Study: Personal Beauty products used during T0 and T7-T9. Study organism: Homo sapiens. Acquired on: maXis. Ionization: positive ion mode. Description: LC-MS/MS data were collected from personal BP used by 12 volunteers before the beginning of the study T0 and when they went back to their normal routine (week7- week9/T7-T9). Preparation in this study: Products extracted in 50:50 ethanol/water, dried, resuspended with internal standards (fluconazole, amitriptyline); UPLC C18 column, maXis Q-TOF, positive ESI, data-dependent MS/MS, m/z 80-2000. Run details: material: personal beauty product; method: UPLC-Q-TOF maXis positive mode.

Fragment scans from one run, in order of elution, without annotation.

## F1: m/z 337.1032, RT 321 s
- ++ (10-30%): 268.950
- +++ (30-70%): 99.053, 114.092, 136.082, 253.145, 277.142, 296.171, 319.299, 335.186
- ++++ (70-100%): 337.108

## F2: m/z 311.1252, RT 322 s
- ++ (10-30%): 135.115, 142.942, 145.085, 250.014, 255.123, 275.206, 277.871, 287.942, 308.196
- ++++ (70-100%): 311.125

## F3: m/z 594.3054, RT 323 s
- ++ (10-30%): 89.057, 95.081, 159.952, 246.187, 289.146, 292.150, 334.752, 347.196
- +++ (30-70%): 500.993
- ++++ (70-100%): 311.126

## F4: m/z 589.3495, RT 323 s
- ++ (10-30%): 89.056, 120.956, 135.085, 136.918, 199.106, 278.166, 547.287, 573.327
- +++ (30-70%): 290.152
- ++++ (70-100%): 289.145

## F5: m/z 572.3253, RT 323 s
- + (0-10%): 133.083, 359.155
- ++ (10-30%): 89.057, 120.957, 155.097, 209.180, 220.125, 221.144, 290.149
- ++++ (70-100%): 289.144

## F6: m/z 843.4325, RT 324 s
- + (0-10%): 289.141, 307.177, 313.119, 329.142, 343.137, 443.128, 595.316
- ++ (10-30%): 311.181, 312.127
- ++++ (70-100%): 311.126

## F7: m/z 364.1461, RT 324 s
- +++ (30-70%): 115.113, 136.921, 171.136, 196.974, 323.116, 359.141, 360.134
- ++++ (70-100%): 154.931, 172.939, 341.130

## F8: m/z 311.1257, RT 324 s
- + (0-10%): 296.899
- ++ (10-30%): 94.072, 133.102, 142.948, 161.088, 173.131, 175.146, 293.249, 295.220
- ++++ (70-100%): 311.123

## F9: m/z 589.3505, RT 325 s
- ++ (10-30%): 120.958, 133.080, 192.949, 229.153, 289.090, 291.144, 323.121, 421.185
- +++ (30-70%): 306.171
- ++++ (70-100%): 289.144

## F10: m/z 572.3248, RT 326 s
- + (0-10%): 278.209, 288.938, 289.201, 291.139, 377.158, 413.267
- ++ (10-30%): 120.959, 290.149, 307.162
- ++++ (70-100%): 289.144

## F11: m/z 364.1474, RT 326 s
- +++ (30-70%): 136.925, 172.942, 190.954, 323.120, 341.129, 344.165, 359.139
- ++++ (70-100%): 85.099, 154.931, 364.144

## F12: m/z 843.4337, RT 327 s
- + (0-10%): 142.942, 289.141, 308.164, 311.875, 313.127, 556.840, 577.279
- ++ (10-30%): 311.162, 312.131
- ++++ (70-100%): 311.126

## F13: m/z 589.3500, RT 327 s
- ++ (10-30%): 133.087, 208.966, 232.118, 291.150, 307.169, 327.845, 341.128, 411.051
- +++ (30-70%): 290.145
- ++++ (70-100%): 289.142

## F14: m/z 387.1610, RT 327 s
- +++ (30-70%): 133.105, 136.920, 140.911, 341.127, 342.133, 364.149, 377.146
- ++++ (70-100%): 305.111, 359.137, 360.139

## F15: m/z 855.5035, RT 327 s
- ++ (10-30%): 172.940, 172.995, 305.110, 359.135, 555.302, 701.794
- +++ (30-70%): 306.167, 311.123, 341.127
- ++++ (70-100%): 289.143

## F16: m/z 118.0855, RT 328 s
- ++ (10-30%): 96.207
- ++++ (70-100%): 118.086

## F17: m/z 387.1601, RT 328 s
- ++ (10-30%): 252.996
- +++ (30-70%): 136.918, 195.960, 210.894, 313.854, 323.119, 342.127, 364.135
- ++++ (70-100%): 341.128, 359.140

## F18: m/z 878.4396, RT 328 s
- ++ (10-30%): 364.153
- +++ (30-70%): 190.951, 341.129, 359.142, 410.808, 421.082, 440.100, 577.276, 593.257
- ++++ (70-100%): 311.125

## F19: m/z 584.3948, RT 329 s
- ++ (10-30%): 227.168, 234.145, 284.270, 285.199, 289.145, 320.258, 448.754
- +++ (30-70%): 180.132, 201.139
- ++++ (70-100%): 284.189

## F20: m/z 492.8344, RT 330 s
- +++ (30-70%): 89.073, 102.068, 113.129, 117.090, 157.161, 175.091, 195.120, 436.778
- ++++ (70-100%): 133.086, 287.170

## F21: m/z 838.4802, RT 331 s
- ++ (10-30%): 290.144, 291.143, 421.091, 458.220, 555.307, 558.812
- +++ (30-70%): 120.954, 306.169, 311.130
- ++++ (70-100%): 289.147

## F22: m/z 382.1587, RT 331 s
- ++ (10-30%): 172.938, 212.888, 364.161, 365.155
- +++ (30-70%): 208.858, 261.166, 359.143, 377.157, 378.159
- ++++ (70-100%): 341.123

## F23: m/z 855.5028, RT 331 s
- ++ (10-30%): 127.148, 305.131, 305.250, 572.329, 625.278
- +++ (30-70%): 306.167, 311.130, 323.120, 589.306
- ++++ (70-100%): 289.143

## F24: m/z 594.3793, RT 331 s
- + (0-10%): 182.016, 243.146, 265.162, 285.166, 311.170, 485.107, 502.962
- ++ (10-30%): 312.123, 313.121
- ++++ (70-100%): 311.124

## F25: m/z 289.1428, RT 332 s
- ++ (10-30%): 188.068
- +++ (30-70%): 114.060, 121.950, 125.098, 161.061, 179.069, 211.201, 255.170
- ++++ (70-100%): 107.070, 120.956

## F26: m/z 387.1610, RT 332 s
- ++ (10-30%): 136.919, 154.933, 308.860, 343.115, 364.145
- +++ (30-70%): 323.116, 342.137, 359.141, 377.162
- ++++ (70-100%): 341.130

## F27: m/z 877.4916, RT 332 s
- ++ (10-30%): 256.880, 312.138, 327.106, 339.113, 341.132, 443.067, 595.312
- +++ (30-70%): 323.118, 611.257
- ++++ (70-100%): 311.124

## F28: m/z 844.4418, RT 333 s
- + (0-10%): 144.935, 290.149, 313.123, 327.111
- ++ (10-30%): 120.957, 142.934, 311.173, 312.126, 578.308
- ++++ (70-100%): 311.127

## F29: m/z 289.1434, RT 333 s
- + (0-10%): 243.925
- ++ (10-30%): 267.160
- +++ (30-70%): 120.958, 122.949, 136.082, 207.050, 255.231, 262.862
- ++++ (70-100%): 179.068

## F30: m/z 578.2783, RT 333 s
- + (0-10%): 124.078, 295.148, 313.119
- ++ (10-30%): 142.940, 169.862, 251.153, 293.202, 312.129, 378.836
- ++++ (70-100%): 311.126

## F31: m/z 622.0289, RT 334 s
- +++ (30-70%): 227.144, 289.946, 291.909, 312.140, 408.770, 411.330, 475.982, 577.296
- ++++ (70-100%): 311.129, 622.023

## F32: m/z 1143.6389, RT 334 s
- ++ (10-30%): 289.139, 291.147, 308.189, 329.146, 344.889, 599.261, 911.874
- +++ (30-70%): 577.284, 594.305
- ++++ (70-100%): 311.126

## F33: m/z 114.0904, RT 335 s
- ++ (10-30%): 101.911
- ++++ (70-100%): 114.089

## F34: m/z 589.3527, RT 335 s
- ++ (10-30%): 133.084, 290.146, 291.146, 292.297, 327.097, 341.132, 344.893, 382.178
- +++ (30-70%): 120.955
- ++++ (70-100%): 289.145

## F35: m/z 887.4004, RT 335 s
- +++ (30-70%): 296.858, 312.135, 313.133, 599.261, 601.235, 619.293, 719.217, 741.161, 871.497
- ++++ (70-100%): 311.126

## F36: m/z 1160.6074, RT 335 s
- ++ (10-30%): 410.788, 745.193, 1049.487
- +++ (30-70%): 594.243, 595.321, 599.263, 611.253, 881.408
- ++++ (70-100%): 311.123, 593.250

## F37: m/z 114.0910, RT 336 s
- + (0-10%): 96.075
- ++++ (70-100%): 114.091

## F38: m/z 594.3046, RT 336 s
- + (0-10%): 142.936, 190.113, 200.131, 313.123, 592.682
- ++ (10-30%): 89.064, 289.144, 312.134, 329.139
- ++++ (70-100%): 311.127

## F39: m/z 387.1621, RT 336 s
- ++ (10-30%): 136.921, 193.978, 323.129, 360.139
- +++ (30-70%): 139.984, 243.162, 305.106, 331.136, 359.142
- ++++ (70-100%): 341.128

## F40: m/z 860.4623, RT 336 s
- + (0-10%): 290.152, 327.106, 717.470
- ++ (10-30%): 169.194, 312.136, 313.122, 577.281, 599.269, 691.358
- ++++ (70-100%): 311.125

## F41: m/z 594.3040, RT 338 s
- ++ (10-30%): 177.109, 292.888, 292.916, 293.147, 313.128, 361.136, 392.236, 534.224
- +++ (30-70%): 312.137
- ++++ (70-100%): 311.123

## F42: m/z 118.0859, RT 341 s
- ++ (10-30%): 118.054
- ++++ (70-100%): 118.086

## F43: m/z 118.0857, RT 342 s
- ++ (10-30%): 108.019
- ++++ (70-100%): 118.085

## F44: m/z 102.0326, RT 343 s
- + (0-10%): 99.952
- ++ (10-30%): 79.880, 90.902, 97.081
- ++++ (70-100%): 79.016, 88.022, 97.028

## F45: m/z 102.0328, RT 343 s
- +++ (30-70%): 79.021
- ++++ (70-100%): 88.027, 90.524

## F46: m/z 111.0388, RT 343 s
- ++ (10-30%): 100.051, 107.899
- ++++ (70-100%): 79.019, 87.001, 88.022, 97.028, 99.011

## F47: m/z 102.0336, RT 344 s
- ++ (10-30%): 88.089
- ++++ (70-100%): 79.021, 88.021

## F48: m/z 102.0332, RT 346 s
- ++ (10-30%): 84.048, 85.028, 87.984, 97.027
- +++ (30-70%): 91.027
- ++++ (70-100%): 88.022

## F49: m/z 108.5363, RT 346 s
- ++ (10-30%): 99.006, 100.045
- ++++ (70-100%): 80.047, 87.003, 96.008

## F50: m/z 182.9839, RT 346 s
- ++ (10-30%): 160.970
- +++ (30-70%): 97.968, 113.964, 125.029, 140.947, 141.954, 156.138, 158.968, 177.019
- ++++ (70-100%): 159.967

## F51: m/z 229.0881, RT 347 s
- +++ (30-70%): 177.157, 213.083
- ++++ (70-100%): 99.987, 105.029, 151.037, 172.001, 179.014, 187.945, 205.009, 216.925

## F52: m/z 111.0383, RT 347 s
- ++ (10-30%): 100.029, 104.096
- +++ (30-70%): 79.017, 98.011, 100.015
- ++++ (70-100%): 87.003, 88.023, 96.008, 97.027, 99.014

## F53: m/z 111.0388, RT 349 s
- +++ (30-70%): 96.881, 97.032, 99.021, 100.039, 101.136, 102.034, 107.025
- ++++ (70-100%): 87.006, 88.022, 111.039

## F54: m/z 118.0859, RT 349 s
- + (0-10%): 100.998, 110.663
- ++ (10-30%): 97.192, 107.521, 110.372, 110.826
- ++++ (70-100%): 118.084

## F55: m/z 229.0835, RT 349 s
- ++ (10-30%): 83.025, 133.043, 149.066, 160.055, 184.962, 187.004, 187.175, 216.156
- +++ (30-70%): 151.036
- ++++ (70-100%): 229.084

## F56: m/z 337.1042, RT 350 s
- +++ (30-70%): 116.002, 122.112, 151.092, 208.092, 265.249, 279.085, 306.356, 320.287, 335.226
- ++++ (70-100%): 337.107

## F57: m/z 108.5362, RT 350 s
- + (0-10%): 89.675, 89.750, 90.550
- ++ (10-30%): 89.506, 96.008, 100.260
- +++ (30-70%): 87.004, 97.514
- ++++ (70-100%): 98.511

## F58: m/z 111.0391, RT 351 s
- + (0-10%): 86.071
- ++ (10-30%): 88.035
- +++ (30-70%): 88.020, 89.931, 96.010, 97.030
- ++++ (70-100%): 79.016, 87.003, 99.011

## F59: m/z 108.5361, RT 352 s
- + (0-10%): 87.188
- ++ (10-30%): 86.026, 87.151, 89.509, 98.161
- +++ (30-70%): 86.999, 97.516, 98.455, 98.621
- ++++ (70-100%): 98.513

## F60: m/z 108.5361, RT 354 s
- ++ (10-30%): 98.511
- +++ (30-70%): 87.005, 98.783, 98.903
- ++++ (70-100%): 97.513

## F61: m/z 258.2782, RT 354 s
- ++ (10-30%): 186.966, 214.010
- +++ (30-70%): 111.913, 208.121, 213.080, 221.156, 236.005, 240.266, 241.232
- ++++ (70-100%): 258.278

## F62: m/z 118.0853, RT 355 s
- ++ (10-30%): 82.010
- ++++ (70-100%): 118.087

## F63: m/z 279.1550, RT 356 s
- ++ (10-30%): 191.082, 194.111, 220.928, 233.127, 235.138, 252.179
- +++ (30-70%): 194.982, 203.095, 250.943
- ++++ (70-100%): 279.155

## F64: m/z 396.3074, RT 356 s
- +++ (30-70%): 358.222, 378.337
- ++++ (70-100%): 80.948, 132.107, 229.066, 251.128, 295.193, 312.965, 337.107, 373.185

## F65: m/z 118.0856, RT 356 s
- ++ (10-30%): 103.018
- ++++ (70-100%): 118.085

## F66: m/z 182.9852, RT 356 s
- +++ (30-70%): 97.971, 125.032, 140.042, 140.992, 141.959, 142.965, 147.983, 148.894
- ++++ (70-100%): 156.139, 159.971

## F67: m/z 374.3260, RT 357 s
- ++ (10-30%): 108.039, 270.250, 279.946, 301.000, 313.218, 316.909, 355.143
- +++ (30-70%): 269.252
- ++++ (70-100%): 132.102, 374.324

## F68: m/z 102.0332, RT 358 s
- + (0-10%): 82.875, 84.958
- ++ (10-30%): 100.043
- +++ (30-70%): 79.017, 97.029
- ++++ (70-100%): 88.023

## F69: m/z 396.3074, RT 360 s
- + (0-10%): 230.905, 258.855, 270.972, 296.292, 337.143, 355.042, 355.151, 356.163
- ++ (10-30%): 132.102
- ++++ (70-100%): 396.310

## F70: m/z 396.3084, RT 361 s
- + (0-10%): 133.087, 157.081, 240.146, 318.194, 358.150, 365.981, 394.349, 394.440
- ++ (10-30%): 132.102
- ++++ (70-100%): 396.307

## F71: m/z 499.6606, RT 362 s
- +++ (30-70%): 102.066, 146.092, 229.216, 232.130, 243.168, 273.240, 333.185
- ++++ (70-100%): 133.085, 177.111, 210.122

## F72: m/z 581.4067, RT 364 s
- +++ (30-70%): 90.067, 111.082, 561.457, 573.891, 575.366, 581.410
- ++++ (70-100%): 133.086, 177.112, 572.895, 573.390

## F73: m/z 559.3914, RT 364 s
- +++ (30-70%): 80.056, 89.058, 102.064, 177.109, 229.215, 291.265, 322.247, 473.293, 559.391
- ++++ (70-100%): 133.086

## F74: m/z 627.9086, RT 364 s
- +++ (30-70%): 133.086, 159.096, 177.112, 188.106, 258.181, 419.224, 550.386, 550.824
- ++++ (70-100%): 89.058, 627.911

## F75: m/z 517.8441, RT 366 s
- +++ (30-70%): 89.059, 133.084, 177.113, 232.133, 302.206, 324.222, 439.751, 506.849, 509.327
- ++++ (70-100%): 517.846

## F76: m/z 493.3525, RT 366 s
- +++ (30-70%): 221.139, 232.131, 289.165, 295.203, 356.212, 401.301, 484.837, 487.318
- ++++ (70-100%): 133.085, 188.100

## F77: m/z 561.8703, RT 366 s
- +++ (30-70%): 199.120, 221.141, 244.050, 267.163, 271.873, 320.177, 395.970, 483.288, 498.506
- ++++ (70-100%): 177.112

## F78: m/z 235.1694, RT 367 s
- ++ (10-30%): 179.108, 179.131, 181.015, 191.030, 209.998, 210.954, 218.048
- +++ (30-70%): 112.992, 177.017
- ++++ (70-100%): 235.167

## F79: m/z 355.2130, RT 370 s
- ++ (10-30%): 99.113, 281.075, 331.205, 331.307
- +++ (30-70%): 101.062, 108.074, 117.075, 178.124, 307.088
- ++++ (70-100%): 107.072

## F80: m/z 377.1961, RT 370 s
- +++ (30-70%): 111.040, 118.089, 167.950, 216.144, 248.991, 293.212, 298.237, 355.117
- ++++ (70-100%): 297.240, 339.159

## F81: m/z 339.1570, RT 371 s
- + (0-10%): 133.066, 135.177, 139.109, 154.941, 194.092, 200.126, 200.179, 228.119
- ++ (10-30%): 142.939
- ++++ (70-100%): 339.159

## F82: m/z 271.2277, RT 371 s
- ++++ (70-100%): 99.085, 104.068, 109.096, 111.117, 133.964, 157.119, 193.198, 235.199, 255.231, 260.049

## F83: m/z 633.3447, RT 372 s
- ++ (10-30%): 120.960, 133.084, 144.075, 192.944, 317.174, 318.189, 336.031, 340.160, 357.175
- ++++ (70-100%): 339.157

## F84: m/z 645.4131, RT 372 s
- ++ (10-30%): 120.955, 188.098, 208.959, 318.179, 319.170, 334.198, 335.205, 548.382
- +++ (30-70%): 369.159
- ++++ (70-100%): 317.179

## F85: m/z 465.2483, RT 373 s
- ++ (10-30%): 135.087, 177.114, 233.115, 372.164, 376.178, 387.287, 441.198, 463.269
- +++ (30-70%): 386.289
- ++++ (70-100%): 385.293

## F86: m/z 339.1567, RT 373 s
- + (0-10%): 307.352
- ++ (10-30%): 157.049, 213.158, 294.224, 296.294, 320.294
- ++++ (70-100%): 339.157

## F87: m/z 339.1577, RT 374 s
- ++ (10-30%): 155.109, 282.276, 293.137, 337.242
- +++ (30-70%): 142.938
- ++++ (70-100%): 339.156

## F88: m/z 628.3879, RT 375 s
- ++ (10-30%): 138.969, 219.124, 221.138, 309.181, 351.153, 374.161, 395.222
- +++ (30-70%): 120.955, 318.180
- ++++ (70-100%): 317.173

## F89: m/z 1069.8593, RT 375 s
- + (0-10%): 281.992, 284.265, 317.337, 388.389, 388.446, 390.349, 573.038
- ++ (10-30%): 283.263, 389.343
- ++++ (70-100%): 388.342

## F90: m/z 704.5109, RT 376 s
- + (0-10%): 135.101, 172.951, 410.417, 411.201, 701.621
- ++ (10-30%): 297.194, 409.856, 412.332
- +++ (30-70%): 411.321
- ++++ (70-100%): 410.322

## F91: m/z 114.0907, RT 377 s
- + (0-10%): 113.073
- ++ (10-30%): 113.809, 114.113
- ++++ (70-100%): 114.091

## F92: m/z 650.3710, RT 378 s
- + (0-10%): 122.960
- ++ (10-30%): 117.092, 174.973, 264.240, 319.173, 340.159, 355.132, 357.167, 420.770
- ++++ (70-100%): 339.158

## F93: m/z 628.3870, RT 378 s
- ++ (10-30%): 167.175, 199.123, 203.059, 313.225, 317.228, 318.182, 319.165, 625.418
- +++ (30-70%): 120.954
- ++++ (70-100%): 317.176

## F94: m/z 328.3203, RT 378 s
- + (0-10%): 325.374
- ++ (10-30%): 153.002, 233.191, 264.221, 276.984, 285.290, 287.187
- +++ (30-70%): 104.069
- ++++ (70-100%): 328.322

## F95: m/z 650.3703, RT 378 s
- + (0-10%): 279.039, 283.266, 292.892, 609.134
- ++ (10-30%): 150.117, 274.881, 317.179, 338.115, 340.157
- ++++ (70-100%): 339.157

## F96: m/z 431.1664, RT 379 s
- +++ (30-70%): 193.912, 387.180, 403.140, 423.167, 429.316
- ++++ (70-100%): 113.963, 176.130, 283.264, 284.262, 369.156

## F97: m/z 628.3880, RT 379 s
- ++ (10-30%): 221.135, 315.167, 315.202, 317.047, 319.176, 410.122, 525.644
- +++ (30-70%): 120.953, 318.172
- ++++ (70-100%): 317.176

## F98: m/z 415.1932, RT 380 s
- +++ (30-70%): 190.953, 247.009, 370.164, 371.896, 387.169, 392.179
- ++++ (70-100%): 172.940, 352.160, 369.163, 371.162

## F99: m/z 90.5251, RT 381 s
- + (0-10%): 88.330
- +++ (30-70%): 79.017
- ++++ (70-100%): 88.021

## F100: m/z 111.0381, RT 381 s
- ++ (10-30%): 90.796, 97.526
- +++ (30-70%): 81.521, 83.366, 90.494, 97.026, 99.534, 102.034, 108.519
- ++++ (70-100%): 99.012

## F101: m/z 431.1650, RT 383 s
- +++ (30-70%): 113.969, 136.919, 172.945, 175.096, 210.932, 287.164, 369.155, 384.144
- ++++ (70-100%): 385.134, 410.189

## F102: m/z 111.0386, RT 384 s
- ++ (10-30%): 100.069
- +++ (30-70%): 79.017, 100.922
- ++++ (70-100%): 87.003, 96.010, 99.008, 100.030

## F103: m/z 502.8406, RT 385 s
- +++ (30-70%): 145.079, 168.035, 176.074, 234.879, 238.166, 287.922, 294.701, 304.688
- ++++ (70-100%): 133.088, 188.106

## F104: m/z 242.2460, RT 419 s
- +++ (30-70%): 85.099, 86.106, 113.129, 123.114, 126.099, 143.998, 181.044, 222.011, 242.245
- ++++ (70-100%): 99.117

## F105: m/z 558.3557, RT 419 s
- +++ (30-70%): 89.062, 133.086, 166.092, 168.107, 221.142, 243.162, 306.844, 376.200, 553.398
- ++++ (70-100%): 556.350

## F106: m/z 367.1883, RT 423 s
- ++ (10-30%): 142.920, 142.937, 177.040
- +++ (30-70%): 363.119
- ++++ (70-100%): 367.190

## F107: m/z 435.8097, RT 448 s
- +++ (30-70%): 132.100, 177.120, 210.116, 231.198, 276.155, 331.176, 339.791, 347.153, 358.787
- ++++ (70-100%): 427.299

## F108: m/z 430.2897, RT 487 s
- ++ (10-30%): 145.985, 166.092, 188.101, 221.132, 309.203, 327.229, 394.788, 399.181, 420.293
- ++++ (70-100%): 430.293

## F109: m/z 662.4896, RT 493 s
- + (0-10%): 134.088, 178.127, 180.870, 241.068, 309.276, 310.301, 381.821, 629.022, 659.519
- ++++ (70-100%): 662.488

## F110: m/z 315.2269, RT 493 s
- ++ (10-30%): 97.063, 98.102, 103.074, 179.197, 271.262, 276.117, 313.390
- +++ (30-70%): 95.085, 272.267
- ++++ (70-100%): 315.224

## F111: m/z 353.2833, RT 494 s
- ++ (10-30%): 147.085, 327.217, 333.289, 349.314
- +++ (30-70%): 83.087, 113.077, 227.132, 272.269, 314.295
- ++++ (70-100%): 331.303

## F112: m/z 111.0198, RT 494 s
- ++ (10-30%): 99.894
- +++ (30-70%): 77.995, 88.020, 111.023
- ++++ (70-100%): 88.001, 97.008, 100.011, 106.016

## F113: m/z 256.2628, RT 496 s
- ++ (10-30%): 103.020, 113.094, 139.992, 174.899, 198.140
- +++ (30-70%): 156.892, 210.882, 235.871, 239.260
- ++++ (70-100%): 256.263

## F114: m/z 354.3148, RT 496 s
- ++ (10-30%): 225.210
- +++ (30-70%): 121.062, 131.090, 159.119, 189.163, 332.306, 335.171, 338.342
- ++++ (70-100%): 331.304, 354.318

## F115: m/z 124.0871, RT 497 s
- ++ (10-30%): 100.290
- ++++ (70-100%): 124.087

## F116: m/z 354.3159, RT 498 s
- +++ (30-70%): 97.047, 113.072, 115.966, 154.081, 168.035, 247.884, 293.252, 349.281
- ++++ (70-100%): 331.305, 354.317

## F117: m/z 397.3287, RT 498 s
- + (0-10%): 186.878, 353.829, 355.859, 358.876, 372.221, 375.854
- ++ (10-30%): 115.970, 184.905, 311.878
- ++++ (70-100%): 397.329

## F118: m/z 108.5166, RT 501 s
- +++ (30-70%): 98.012, 108.513
- ++++ (70-100%): 86.508, 90.507
